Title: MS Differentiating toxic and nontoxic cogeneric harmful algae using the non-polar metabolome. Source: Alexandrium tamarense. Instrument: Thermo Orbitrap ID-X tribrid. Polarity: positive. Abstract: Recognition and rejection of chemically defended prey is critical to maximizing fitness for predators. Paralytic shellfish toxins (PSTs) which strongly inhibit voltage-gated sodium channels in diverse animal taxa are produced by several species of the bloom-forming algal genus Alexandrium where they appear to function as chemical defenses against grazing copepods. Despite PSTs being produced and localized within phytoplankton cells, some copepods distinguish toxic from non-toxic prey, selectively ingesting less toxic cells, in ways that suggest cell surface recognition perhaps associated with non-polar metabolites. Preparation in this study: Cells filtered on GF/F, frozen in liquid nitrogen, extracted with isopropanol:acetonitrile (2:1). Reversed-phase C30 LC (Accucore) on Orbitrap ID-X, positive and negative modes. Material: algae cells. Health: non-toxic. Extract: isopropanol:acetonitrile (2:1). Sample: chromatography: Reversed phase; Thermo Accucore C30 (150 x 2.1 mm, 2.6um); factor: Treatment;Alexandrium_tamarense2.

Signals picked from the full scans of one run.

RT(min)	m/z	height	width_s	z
3.37	821.518	1.4e6	3	1
3.37	469.329	1.1e6	7	1
3.37	689.496	6.5e5	6	1
3.37	684.541	1.4e6	7	1
3.37	754.619	1.2e6	5	1
3.37	814.583	8.6e5	4	1
3.37	584.489	6.4e5	6	1
3.37	624.520	6.1e5	9	1
3.38	590.445	2.5e6	4	1
3.38	712.572	1.5e6	6	1
3.38	768.635	9.0e5	6	1
3.40	442.473	3.8e6	5	1
3.40	865.579	2.4e6	4	-
3.40	865.737	9.3e5	4	1
3.40	534.473	6.6e5	4	-
3.40	652.551	6.3e5	5	1
3.41	843.755	4.2e6	6	1
3.41	419.397	3.6e6	4	1
3.41	815.805	3.3e6	3	1
3.41	441.453	2.0e6	5	1
3.41	470.504	1.9e6	5	1
3.41	880.928	1.6e6	3	1
3.41	1212.213	1.1e6	3	1
3.41	787.693	1.0e6	7	-
3.41	863.599	7.0e5	6	-
3.42	859.539	1.9e6	3	1
3.42	748.572	1.4e6	6	1
3.42	775.590	1.2e6	2	-
3.42	698.536	8.6e5	8	-
3.42	703.491	7.4e5	4	1
3.42	589.483	6.7e5	8	1
3.42	629.475	6.7e5	6	1
3.42	835.641	6.1e5	4	1
3.43	616.461	1.8e6	4	1
3.43	1257.740	7.8e5	4	1
3.44	628.551	8.3e5	4	1
3.44	726.567	6.3e5	7	1
3.45	576.483	7.0e5	4	1
3.46	1256.736	1.1e6	4	-
3.46	814.619	8.4e5	3	-
3.46	547.472	6.4e5	6	1
3.46	871.533	6.1e5	3	1
3.47	631.433	2.7e6	4	1
3.47	780.620	2.5e6	3	1
3.47	1005.859	9.8e5	3	1
3.48	866.578	5.2e6	3	1
3.48	824.604	4.6e6	3	1
3.48	760.573	9.9e5	3	1
3.48	591.441	8.8e5	4	-
3.48	780.599	7.1e5	4	1
3.48	638.478	4.4e6	4	1
3.48	837.583	3.0e6	3	1
3.48	853.579	2.5e6	4	-
3.48	609.451	2.5e6	3	1
3.48	744.520	2.3e6	3	1
3.48	581.478	2.1e6	4	1
3.48	655.433	1.9e6	4	1
3.48	605.478	1.8e6	5	1
3.48	698.557	1.4e6	4	1
3.48	718.562	1.1e6	3	1
3.48	648.520	8.5e5	5	1
3.48	603.460	7.4e5	6	1
3.48	844.630	6.9e5	6	-
3.48	674.535	6.6e5	3	-
3.48	724.573	6.5e5	4	1
3.48	1392.968	6.4e5	3	1
3.48	333.242	6.3e5	4	-
3.48	592.444	6.0e5	2	-
3.49	690.531	3.7e6	4	1
3.49	598.504	2.8e6	4	1
3.49	899.672	2.7e6	4	1
3.49	633.452	2.0e6	4	1
3.49	624.463	1.2e6	3	1
3.49	563.467	1.1e6	4	1
3.49	615.441	1.0e6	4	1
3.49	854.602	6.4e5	4	1
3.50	572.467	4.0e6	4	1
3.50	1585.068	2.2e6	4	1
3.50	1551.015	1.8e6	4	1
3.50	1568.041	1.2e6	4	1
3.50	1585.570	9.0e5	3	2
3.50	876.656	8.1e5	7	1
3.50	1416.969	7.2e5	3	1
3.50	1164.723	6.2e5	3	1
3.51	789.479	2.8e6	6	1
3.51	835.568	2.4e6	7	1
3.51	812.556	1.5e6	4	1
3.51	813.608	1.1e6	9	-
3.51	646.505	1.1e6	4	1
3.51	672.520	9.4e5	4	1
3.51	938.708	8.4e5	7	1
3.51	859.649	7.0e5	7	-
3.52	766.547	3.6e6	4	1
3.52	798.588	2.1e6	14	-
3.52	674.536	1.6e6	4	1
3.52	716.546	1.3e6	4	1
3.52	718.562	9.2e5	2	-
3.53	792.562	3.7e6	4	1
3.53	702.566	6.3e5	9	-
3.54	622.504	2.4e6	4	1
